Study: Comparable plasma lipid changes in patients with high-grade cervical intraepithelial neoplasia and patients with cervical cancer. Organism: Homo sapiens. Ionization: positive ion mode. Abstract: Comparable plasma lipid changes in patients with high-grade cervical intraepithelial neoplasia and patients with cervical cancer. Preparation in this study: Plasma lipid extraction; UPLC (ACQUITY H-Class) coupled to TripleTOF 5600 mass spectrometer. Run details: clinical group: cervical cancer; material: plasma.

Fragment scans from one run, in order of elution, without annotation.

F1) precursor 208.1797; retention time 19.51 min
#mz|intensity
146.9176|102
149.0558|154
149.0696|102
166.1374|154
208.1793|999

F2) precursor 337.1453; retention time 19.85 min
#mz|intensity
59.0633|999
59.0741|244
279.0906|122
337.1495|317

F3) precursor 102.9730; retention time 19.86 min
#mz|intensity
58.0686|244
60.0490|755
60.0534|487
60.0885|487
61.0462|755
61.0517|999

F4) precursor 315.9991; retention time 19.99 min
#mz|intensity
256.9586|999
256.9677|782
256.9722|890
299.2379|217
299.2623|217
299.2843|434
299.2892|999
299.2965|999
299.3039|326
315.9980|434
